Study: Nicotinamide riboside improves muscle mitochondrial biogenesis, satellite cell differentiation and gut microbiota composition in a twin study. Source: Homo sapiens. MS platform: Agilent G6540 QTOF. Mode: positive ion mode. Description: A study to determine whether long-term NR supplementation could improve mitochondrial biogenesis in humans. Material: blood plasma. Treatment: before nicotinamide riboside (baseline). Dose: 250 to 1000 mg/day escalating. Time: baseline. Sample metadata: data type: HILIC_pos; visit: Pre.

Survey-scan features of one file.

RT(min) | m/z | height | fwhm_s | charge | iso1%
0.41 | 604.384 | 1.8e4 | 2 | - | -
0.41 | 1194.817 | 9.2e3 | 2 | 1 | 90
0.42 | 515.414 | 1.3e6 | 2 | 1 | 31
0.42 | 532.440 | 1.3e6 | 2 | 1 | 32
0.42 | 663.455 | 1.1e6 | 2 | 1 | 45
0.42 | 537.395 | 6.2e4 | 2 | 1 | 32
0.42 | 604.461 | 5.4e4 | 2 | 1 | 33
0.42 | 553.369 | 2.9e4 | 3 | 1 | 31
0.42 | 329.215 | 2.1e4 | 2 | 1 | 21
0.42 | 621.312 | 1.9e4 | 2 | - | -
0.42 | 707.491 | 1.5e4 | 2 | 1 | 71
0.42 | 499.435 | 1.2e4 | 2 | - | -
0.42 | 750.407 | 1.1e4 | 2 | 1 | 58
0.42 | 607.389 | 9.2e3 | 2 | - | -
0.42 | 721.506 | 4.9e3 | 2 | 1 | 55
0.42 | 347.226 | 2.6e3 | 3 | - | -
0.43 | 431.179 | 5.5e4 | 2 | 1 | 30
0.43 | 637.306 | 3.1e4 | 2 | 1 | 36
0.43 | 429.373 | 2.6e4 | 3 | - | -
0.43 | 654.333 | 2.5e4 | 2 | 1 | 35
0.43 | 647.459 | 2.2e4 | 3 | 1 | 48
0.43 | 552.431 | 2.2e4 | 2 | 1 | 42
0.43 | 531.409 | 2.0e4 | 4 | - | -
0.43 | 473.318 | 1.6e4 | 2 | - | -
0.43 | 566.411 | 8.6e3 | 2 | 1 | 58
0.43 | 550.415 | 5.4e3 | 2 | - | -
0.43 | 587.437 | 3.5e3 | 3 | - | -
0.43 | 391.286 | 3.4e3 | 2 | - | -
0.43 | 802.556 | 3.1e3 | 2 | - | -
0.44 | 226.181 | 2.4e5 | 2 | 1 | 14
0.44 | 228.196 | 2.2e5 | 2 | 1 | 14
0.44 | 244.191 | 9.2e4 | 2 | 1 | 14
0.44 | 338.342 | 8.3e4 | 3 | 1 | 24
0.44 | 208.170 | 3.7e4 | 2 | - | -
0.44 | 551.425 | 2.3e4 | 2 | - | -
0.44 | 369.351 | 1.5e4 | 2 | - | -
0.44 | 742.401 | 1.5e4 | 2 | - | -
0.44 | 399.251 | 1.2e4 | 2 | - | -
0.44 | 209.154 | 1.1e4 | 2 | - | -
0.44 | 191.143 | 8.7e3 | 2 | - | -
0.44 | 254.212 | 6.6e3 | 2 | - | -
0.44 | 173.132 | 6.1e3 | 2 | - | -
0.44 | 728.385 | 6.0e3 | 2 | - | -
0.44 | 571.446 | 3.9e3 | 4 | - | -
0.44 | 250.120 | 3.0e3 | 2 | - | -
0.44 | 754.401 | 2.7e3 | 4 | - | -
0.46 | 568.298 | 2.4e6 | 2 | 1 | 27
0.46 | 585.272 | 7.5e5 | 2 | 1 | 36
0.46 | 640.319 | 1.5e5 | 2 | 1 | 30
0.46 | 577.484 | 1.2e5 | 3 | 1 | 37
0.46 | 584.264 | 8.0e4 | 3 | - | -
0.46 | 575.468 | 7.6e4 | 2 | 1 | 37
0.46 | 816.424 | 7.1e4 | 3 | 1 | 40
0.46 | 392.192 | 6.9e4 | 2 | 1 | 19
0.46 | 177.055 | 5.8e4 | 3 | 1 | 10
0.46 | 622.308 | 5.1e4 | 2 | 1 | 31
0.46 | 223.097 | 5.0e4 | 3 | 1 | 12
0.46 | 299.139 | 4.9e4 | 2 | 1 | 18
0.46 | 281.248 | 4.9e4 | 2 | 1 | 19
0.46 | 279.232 | 4.6e4 | 2 | 1 | 21
0.46 | 559.471 | 2.5e4 | 2 | 1 | 43
0.46 | 299.258 | 2.5e4 | 2 | 1 | 18
0.46 | 557.456 | 2.2e4 | 2 | 1 | 40
0.46 | 393.286 | 2.0e4 | 2 | 1 | 30
0.46 | 198.185 | 2.0e4 | 2 | - | -
0.46 | 149.023 | 1.8e4 | 3 | - | -
0.46 | 573.452 | 1.8e4 | 2 | 1 | 38
0.46 | 714.370 | 1.6e4 | 2 | 1 | 37
0.46 | 297.243 | 1.5e4 | 3 | 1 | 21
0.46 | 595.308 | 1.4e4 | 2 | 1 | 37
0.46 | 436.220 | 1.3e4 | 2 | - | -
0.46 | 591.463 | 1.1e4 | 2 | - | -
0.46 | 619.495 | 1.0e4 | 3 | 1 | 43
0.46 | 589.227 | 1.0e4 | 2 | - | -
0.46 | 368.316 | 9.6e3 | 2 | - | -
0.46 | 464.213 | 9.5e3 | 2 | - | -
0.46 | 312.159 | 9.3e3 | 3 | - | -
0.46 | 386.218 | 7.5e3 | 2 | - | -
0.46 | 581.239 | 7.4e3 | 2 | 1 | 54
0.46 | 405.372 | 7.0e3 | 2 | - | -
0.46 | 888.446 | 6.5e3 | 2 | - | -
0.46 | 583.255 | 6.4e3 | 2 | - | -
0.46 | 450.234 | 6.0e3 | 2 | - | -
0.46 | 547.437 | 5.6e3 | 2 | - | -
0.46 | 694.331 | 5.2e3 | 2 | - | -
0.46 | 256.228 | 5.1e3 | 2 | - | -
0.46 | 430.245 | 5.0e3 | 3 | - | -
0.46 | 475.298 | 5.0e3 | 4 | - | -
0.46 | 376.259 | 4.9e3 | 2 | - | -
0.46 | 211.169 | 4.6e3 | 2 | - | -
0.46 | 555.442 | 4.4e3 | 2 | - | -
0.46 | 193.159 | 4.3e3 | 2 | - | -
0.46 | 712.341 | 4.3e3 | 2 | - | -
0.46 | 435.347 | 4.3e3 | 4 | - | -
0.46 | 354.337 | 3.9e3 | 2 | - | -
0.46 | 424.283 | 3.8e3 | 2 | - | -
0.46 | 352.321 | 3.7e3 | 2 | - | -
0.46 | 475.378 | 3.7e3 | 2 | - | -
0.46 | 397.237 | 3.4e3 | 2 | - | -
0.46 | 621.515 | 3.2e3 | 2 | - | -
0.46 | 347.171 | 3.1e3 | 4 | - | -
0.46 | 529.427 | 3.0e3 | 4 | - | -
0.46 | 599.464 | 2.5e3 | 4 | - | -
0.47 | 320.171 | 1.0e5 | 2 | 1 | 15
0.47 | 286.144 | 7.5e4 | 2 | 1 | 20
0.47 | 595.494 | 5.6e4 | 2 | 1 | 39
0.47 | 593.478 | 2.8e4 | 2 | 1 | 38
0.47 | 521.420 | 2.0e4 | 3 | 1 | 34
0.47 | 617.476 | 1.3e4 | 2 | 1 | 38
0.47 | 424.363 | 1.1e4 | 3 | 1 | 28
0.47 | 549.450 | 1.1e4 | 2 | - | -
0.47 | 295.227 | 1.0e4 | 2 | - | -
0.47 | 519.405 | 1.0e4 | 3 | 1 | 41
0.47 | 639.530 | 1.0e4 | 3 | - | -
0.47 | 380.337 | 9.2e3 | 2 | 1 | 27
0.47 | 556.296 | 8.2e3 | 2 | - | -
0.47 | 633.451 | 7.6e3 | 2 | 1 | 44
0.47 | 641.545 | 6.8e3 | 2 | 1 | 34
0.47 | 539.431 | 6.3e3 | 2 | - | -
0.47 | 551.271 | 6.0e3 | 2 | - | -
0.47 | 336.322 | 6.0e3 | 3 | - | -
0.47 | 496.276 | 5.9e3 | 2 | - | -
0.47 | 493.388 | 5.7e3 | 3 | 1 | 48
0.47 | 469.390 | 5.6e3 | 2 | - | -
0.47 | 491.373 | 5.5e3 | 3 | - | -
0.47 | 540.444 | 5.1e3 | 4 | - | -
0.47 | 277.216 | 5.1e3 | 2 | - | -
0.47 | 637.513 | 5.1e3 | 3 | - | -
0.47 | 326.306 | 5.0e3 | 2 | - | -
0.47 | 251.201 | 4.8e3 | 2 | - | -
0.47 | 99.044 | 4.8e3 | 2 | - | -
0.47 | 503.409 | 4.5e3 | 2 | - | -
0.47 | 463.342 | 4.2e3 | 3 | - | -
0.47 | 589.447 | 4.2e3 | 4 | - | -
0.47 | 225.186 | 4.0e3 | 3 | - | -
0.47 | 523.434 | 3.9e3 | 2 | - | -
0.47 | 313.237 | 3.2e3 | 2 | - | -
0.47 | 501.395 | 3.1e3 | 5 | - | -
0.47 | 467.372 | 2.9e3 | 3 | - | -
0.47 | 541.293 | 2.9e3 | 2 | - | -
0.47 | 363.311 | 2.7e3 | 4 | - | -
0.47 | 497.424 | 2.6e3 | 4 | - | -
0.47 | 611.497 | 2.6e3 | 2 | - | -
0.48 | 205.080 | 1.5e5 | 2 | 1 | 12
0.48 | 415.212 | 2.7e4 | 2 | 1 | 31
0.48 | 432.238 | 1.5e4 | 2 | - | -
0.48 | 183.078 | 1.3e4 | 2 | - | -
0.48 | 324.202 | 1.0e4 | 2 | 1 | 18
0.48 | 468.389 | 9.5e3 | 3 | - | -
0.48 | 315.134 | 9.3e3 | 3 | - | -
0.48 | 239.129 | 8.4e3 | 2 | - | -
0.48 | 164.040 | 7.6e3 | 2 | - | -
0.48 | 512.415 | 7.6e3 | 3 | 1 | 38
0.48 | 163.075 | 6.5e3 | 2 | - | -
0.48 | 698.360 | 5.7e3 | 2 | 1 | 43
0.48 | 628.351 | 5.0e3 | 2 | - | -
0.48 | 556.443 | 4.9e3 | 5 | - | -
0.48 | 315.196 | 4.4e3 | 2 | - | -
0.48 | 584.473 | 3.0e3 | 6 | - | -
0.48 | 600.466 | 2.9e3 | 5 | - | -
0.48 | 511.400 | 2.5e3 | 2 | - | -
0.49 | 301.075 | 4.1e5 | 2 | 1 | 16
0.49 | 387.194 | 8.4e4 | 2 | 1 | 20
0.49 | 200.165 | 1.7e4 | 2 | - | -
0.49 | 431.231 | 1.6e4 | 2 | - | -
0.49 | 315.233 | 9.2e3 | 2 | - | -
0.49 | 472.351 | 7.5e3 | 2 | - | -
0.49 | 255.069 | 5.7e3 | 2 | - | -
0.49 | 109.101 | 5.5e3 | 2 | - | -
0.49 | 804.456 | 4.4e3 | 2 | - | -
0.49 | 465.357 | 3.5e3 | 4 | - | -
0.49 | 198.149 | 3.1e3 | 4 | - | -
0.49 | 331.131 | 2.5e3 | 2 | - | -
0.50 | 207.160 | 2.7e4 | 2 | - | -
0.50 | 471.349 | 1.4e4 | 4 | - | -
0.50 | 431.316 | 1.4e4 | 2 | 1 | 34
0.50 | 173.108 | 1.2e4 | 2 | - | -
0.50 | 338.181 | 1.1e4 | 2 | 1 | 14
0.51 | 514.286 | 1.1e5 | 2 | 1 | 22
0.51 | 182.058 | 2.0e4 | 2 | - | -
0.51 | 655.317 | 1.8e4 | 2 | 1 | 35
0.51 | 762.413 | 8.1e3 | 2 | - | -
0.51 | 591.316 | 5.0e3 | 3 | 1 | 50
0.51 | 179.065 | 4.5e3 | 2 | - | -
0.51 | 470.260 | 4.1e3 | 2 | - | -
0.51 | 406.209 | 3.6e3 | 2 | - | -
0.52 | 266.160 | 4.1e4 | 2 | - | -
0.52 | 249.134 | 3.5e4 | 2 | 1 | 14
0.52 | 136.112 | 6.1e3 | 12 | - | -
0.52 | 268.174 | 3.4e3 | 2 | - | -
0.52 | 512.270 | 3.2e3 | 6 | 1 | 32
0.53 | 309.090 | 4.2e4 | 2 | 1 | 18
0.53 | 547.220 | 4.8e3 | 2 | 1 | 30
0.53 | 301.118 | 3.9e3 | 4 | - | -
0.53 | 433.331 | 3.1e3 | 2 | - | -
0.54 | 287.059 | 2.1e4 | 2 | - | -
0.54 | 277.097 | 7.6e3 | 2 | - | -
0.54 | 289.056 | 5.9e3 | 2 | - | -
0.54 | 152.070 | 5.1e3 | 2 | - | -
0.54 | 396.222 | 4.8e3 | 2 | - | -
0.54 | 211.144 | 4.8e3 | 3 | - | -
0.55 | 195.088 | 5.9e4 | 2 | - | -
0.55 | 307.202 | 1.1e4 | 2 | - | -
0.55 | 289.118 | 4.4e3 | 2 | - | -
0.55 | 193.143 | 3.5e3 | 2 | - | -
0.56 | 198.053 | 3.9e4 | 2 | - | -
0.56 | 181.026 | 2.5e4 | 2 | - | -
0.56 | 363.217 | 1.0e4 | 2 | - | -
0.56 | 370.208 | 7.6e3 | 2 | - | -
0.56 | 197.128 | 7.6e3 | 2 | - | -
0.56 | 225.064 | 6.7e3 | 2 | - | -
0.57 | 655.468 | 8.4e3 | 2 | - | -
0.58 | 597.365 | 2.4e4 | 2 | 1 | 38
0.58 | 593.333 | 1.3e4 | 2 | 1 | 33
0.58 | 595.348 | 6.3e3 | 2 | - | -
0.58 | 294.110 | 4.7e3 | 2 | - | -
0.58 | 442.161 | 3.7e3 | 2 | - | -
0.58 | 642.154 | 3.6e3 | 2 | 1 | 51
0.58 | 644.163 | 2.6e3 | 2 | 1 | 47
0.59 | 114.091 | 2.9e6 | 2 | 1 | 6
0.59 | 227.176 | 3.3e5 | 2 | - | -
0.59 | 79.054 | 5.5e3 | 2 | - | -
0.59 | 69.070 | 5.1e3 | 3 | - | -
0.59 | 96.081 | 4.8e3 | 2 | - | -
0.59 | 776.539 | 3.2e3 | 3 | 1 | 53
0.60 | 133.076 | 1.7e4 | 2 | - | -
0.60 | 210.222 | 6.5e3 | 2 | - | -
0.60 | 220.147 | 6.1e3 | 2 | - | -
0.61 | 583.255 | 1.5e4 | 2 | - | -
0.62 | 158.118 | 4.2e4 | 2 | 1 | 8
0.62 | 395.189 | 1.7e4 | 2 | - | -
0.62 | 333.145 | 1.4e4 | 4 | 1 | 19
0.62 | 284.171 | 1.2e4 | 2 | - | -
0.62 | 140.107 | 5.6e3 | 2 | - | -
0.62 | 132.102 | 4.2e3 | 4 | - | -
0.63 | 460.275 | 1.8e4 | 2 | 1 | 21
0.63 | 267.144 | 8.9e3 | 2 | - | -
0.63 | 228.196 | 4.6e3 | 3 | 1 | 18
0.63 | 416.248 | 3.3e3 | 2 | - | -
0.63 | 631.241 | 3.1e3 | 2 | - | -
0.64 | 665.245 | 2.2e4 | 3 | 1 | 43
0.64 | 585.269 | 1.9e4 | 3 | 1 | 28
0.64 | 144.102 | 1.0e4 | 2 | - | -
0.64 | 166.159 | 9.7e3 | 3 | - | -
0.64 | 144.982 | 8.0e3 | 5 | - | -
0.64 | 144.174 | 6.8e3 | 2 | - | -
0.64 | 156.102 | 4.5e3 | 3 | - | -
0.64 | 103.955 | 2.6e3 | 4 | - | -
0.65 | 181.072 | 8.9e3 | 4 | - | -
0.65 | 874.667 | 5.9e3 | 2 | - | -
0.65 | 872.649 | 5.2e3 | 3 | 1 | 63
0.65 | 184.206 | 3.4e3 | 3 | - | -
0.65 | 878.697 | 2.7e3 | 3 | - | -
0.66 | 818.606 | 1.9e5 | 2 | 1 | 47
0.66 | 816.591 | 6.0e4 | 2 | 1 | 51
0.66 | 854.569 | 4.5e4 | 2 | 1 | 56
0.66 | 100.076 | 2.4e4 | 2 | - | -
0.66 | 856.583 | 2.4e4 | 2 | 1 | 43
0.66 | 848.649 | 1.7e4 | 2 | - | -
0.66 | 850.666 | 1.2e4 | 2 | 1 | 50
0.66 | 862.631 | 1.0e4 | 2 | 1 | 55
0.66 | 228.233 | 8.9e3 | 3 | - | -
0.66 | 844.619 | 8.4e3 | 2 | 1 | 42
0.66 | 847.639 | 7.2e3 | 3 | - | -
0.66 | 876.682 | 4.7e3 | 2 | - | -
0.66 | 878.569 | 4.2e3 | 2 | - | -
0.66 | 880.586 | 2.4e3 | 2 | - | -
0.67 | 834.602 | 9.7e5 | 2 | 1 | 49
0.67 | 794.606 | 4.8e5 | 2 | 1 | 50
0.67 | 832.586 | 4.2e5 | 2 | 1 | 53
0.67 | 766.576 | 4.1e5 | 2 | 1 | 47
0.67 | 792.591 | 3.4e5 | 2 | 1 | 45
0.67 | 790.576 | 1.4e5 | 2 | 1 | 50
0.67 | 830.570 | 9.0e4 | 2 | 1 | 50
0.67 | 764.559 | 4.6e4 | 2 | 1 | 53
0.67 | 130.159 | 4.4e4 | 2 | - | -
0.67 | 860.615 | 1.5e4 | 2 | 1 | 48
0.67 | 858.598 | 1.3e4 | 2 | 1 | 57
0.67 | 828.553 | 9.5e3 | 2 | 1 | 50
0.68 | 806.570 | 3.4e6 | 2 | 1 | 49
0.68 | 808.584 | 1.7e6 | 2 | 1 | 41
0.68 | 810.601 | 1.4e6 | 2 | 1 | 45
0.68 | 768.589 | 1.9e5 | 4 | 1 | 43
0.68 | 804.554 | 1.0e5 | 2 | 1 | 49
0.68 | 1575.155 | 1.6e4 | 4 | 1 | 135
0.69 | 782.570 | 3.1e6 | 2 | 1 | 47
0.69 | 784.584 | 2.0e6 | 3 | 1 | 42
0.69 | 780.555 | 8.4e5 | 2 | 1 | 48
0.69 | 1564.132 | 1.6e5 | 2 | 1 | 87
0.69 | 1590.145 | 1.3e5 | 2 | 1 | 72
0.69 | 742.574 | 5.0e4 | 2 | 1 | 41
0.69 | 1562.116 | 4.0e4 | 2 | 1 | 91
0.69 | 778.539 | 3.6e4 | 2 | 1 | 50
0.69 | 798.601 | 2.3e4 | 2 | - | -
0.69 | 1550.145 | 1.1e4 | 2 | 1 | 77
0.69 | 428.372 | 5.0e3 | 2 | - | -
0.69 | 1524.131 | 4.7e3 | 2 | 1 | 78
0.69 | 740.557 | 2.7e3 | 3 | - | -
0.70 | 786.600 | 1.3e6 | 2 | 1 | 42
0.70 | 1540.133 | 1.9e5 | 2 | 1 | 85
0.70 | 772.586 | 9.6e4 | 2 | 1 | 43
0.70 | 1538.116 | 5.2e4 | 2 | 1 | 94
0.70 | 754.538 | 3.6e4 | 2 | 1 | 48
0.70 | 184.074 | 2.9e4 | 4 | 1 | 7
0.70 | 426.358 | 2.3e4 | 2 | 1 | 27
0.70 | 1530.149 | 1.2e4 | 2 | - | -
0.70 | 775.601 | 9.5e3 | 2 | - | -
0.70 | 1532.153 | 7.6e3 | 2 | - | -
0.70 | 1537.105 | 6.2e3 | 2 | - | -
0.70 | 1527.140 | 5.0e3 | 2 | - | -
0.70 | 125.000 | 5.0e3 | 4 | - | -
0.70 | 716.556 | 3.5e3 | 4 | 1 | 51
0.70 | 1500.126 | 3.1e3 | 2 | 1 | 85
0.70 | 425.347 | 2.5e3 | 4 | - | -
0.70 | 1559.169 | 2.5e3 | 3 | - | -
0.71 | 758.571 | 5.8e6 | 3 | 1 | 46
0.71 | 756.555 | 3.9e5 | 2 | 1 | 46
0.71 | 732.555 | 2.8e5 | 2 | 1 | 42
0.71 | 1516.134 | 2.8e5 | 2 | 1 | 89
0.71 | 730.539 | 1.6e5 | 2 | 1 | 43
0.71 | 744.560 | 7.6e4 | 2 | 1 | 45
0.71 | 1514.116 | 4.3e4 | 2 | 1 | 86
0.71 | 195.123 | 3.3e4 | 3 | 1 | 10
0.71 | 1490.114 | 3.2e4 | 2 | 1 | 78
0.71 | 400.342 | 2.4e4 | 2 | 1 | 23
0.71 | 1488.099 | 1.6e4 | 2 | 1 | 92
0.71 | 398.327 | 1.4e4 | 2 | 1 | 25
0.71 | 1504.133 | 8.1e3 | 2 | 1 | 64
0.71 | 1512.101 | 8.0e3 | 2 | 1 | 86
0.71 | 720.555 | 6.2e3 | 2 | - | -
0.71 | 123.055 | 6.0e3 | 3 | - | -
0.71 | 212.149 | 4.9e3 | 4 | - | -
0.71 | 1464.098 | 3.9e3 | 2 | - | -
0.71 | 729.525 | 2.9e3 | 2 | - | -
0.72 | 370.296 | 7.3e4 | 2 | 1 | 23
0.72 | 185.129 | 3.3e4 | 2 | - | -
0.72 | 706.538 | 2.8e4 | 2 | 1 | 37
0.72 | 372.310 | 2.3e4 | 2 | 1 | 21
0.72 | 704.523 | 1.6e4 | 2 | 1 | 43
0.72 | 358.295 | 1.5e4 | 2 | 1 | 26
0.72 | 326.233 | 1.4e4 | 2 | 1 | 22
0.72 | 122.096 | 7.9e3 | 13 | - | -
0.72 | 678.507 | 5.8e3 | 2 | 1 | 52
0.72 | 394.295 | 4.8e3 | 2 | - | -
0.72 | 396.310 | 3.7e3 | 2 | - | -
0.72 | 1534.129 | 3.0e3 | 4 | 1 | 64
0.73 | 585.271 | 8.3e4 | 2 | 1 | 35
0.73 | 1342.835 | 2.0e4 | 2 | 1 | 85
0.73 | 750.543 | 1.8e4 | 2 | 1 | 39
0.73 | 151.096 | 8.2e3 | 3 | - | -
0.73 | 749.533 | 7.7e3 | 2 | - | -
0.73 | 1366.833 | 7.3e3 | 2 | 1 | 84
0.73 | 392.281 | 6.5e3 | 2 | - | -
0.73 | 1390.832 | 3.7e3 | 2 | 1 | 82
0.73 | 1508.108 | 3.6e3 | 2 | 1 | 87
0.73 | 168.123 | 3.1e3 | 2 | - | -
0.73 | 583.254 | 3.0e3 | 3 | - | -
0.74 | 368.280 | 2.7e4 | 2 | 1 | 23
0.74 | 184.170 | 2.2e4 | 2 | - | -
0.74 | 356.279 | 1.2e4 | 4 | 1 | 30
0.74 | 798.577 | 8.3e3 | 2 | 1 | 39
0.74 | 724.528 | 8.2e3 | 2 | 1 | 56
0.74 | 174.149 | 4.4e3 | 2 | - | -
0.74 | 414.335 | 4.0e3 | 2 | - | -
0.74 | 726.542 | 3.7e3 | 2 | 1 | 39
0.74 | 722.513 | 3.2e3 | 2 | 1 | 44
0.75 | 344.280 | 5.6e4 | 2 | 1 | 21
0.75 | 114.091 | 1.2e4 | 8 | - | -
0.75 | 136.112 | 3.8e3 | 15 | - | -
0.75 | 273.079 | 2.6e3 | 2 | - | -
0.75 | 624.322 | 2.5e3 | 2 | - | -
0.76 | 764.524 | 2.5e4 | 2 | 1 | 49
0.76 | 774.573 | 1.9e4 | 4 | 1 | 45
0.76 | 366.264 | 7.7e3 | 4 | 1 | 26
0.76 | 1522.089 | 2.7e3 | 2 | 1 | 91
0.77 | 342.264 | 7.2e4 | 3 | 1 | 20
0.77 | 740.523 | 7.2e3 | 3 | 1 | 54
0.77 | 138.128 | 6.0e3 | 2 | - | -
0.78 | 330.263 | 6.5e3 | 4 | 1 | 18
0.79 | 340.250 | 7.6e3 | 3 | 1 | 24
0.80 | 438.379 | 4.6e3 | 155 | - | -
0.80 | 146.980 | 4.5e3 | 18 | - | -
0.80 | 716.526 | 2.9e3 | 3 | 1 | 49
0.82 | 328.248 | 4.8e4 | 4 | 1 | 21
0.82 | 228.196 | 3.6e3 | 19 | - | -
0.83 | 316.249 | 1.8e5 | 4 | 1 | 17
0.83 | 153.066 | 5.9e4 | 4 | 1 | 10
0.83 | 140.143 | 1.8e4 | 3 | 1 | 8
0.83 | 146.081 | 3.5e3 | 3 | - | -
0.84 | 338.342 | 1.2e4 | 34 | - | -
0.84 | 136.039 | 4.1e3 | 2 | - | -
0.84 | 338.233 | 4.0e3 | 4 | 1 | 30
0.84 | 682.363 | 2.7e3 | 4 | 1 | 42
0.85 | 174.149 | 5.5e4 | 3 | 1 | 10
0.85 | 284.171 | 2.7e4 | 2 | 1 | 13
0.85 | 267.144 | 1.4e4 | 2 | 1 | 13
0.85 | 130.159 | 4.5e3 | 15 | - | -
0.85 | 490.353 | 2.5e3 | 4 | 1 | 34
0.86 | 314.233 | 8.0e4 | 4 | 1 | 18
0.86 | 223.118 | 3.2e3 | 2 | - | -
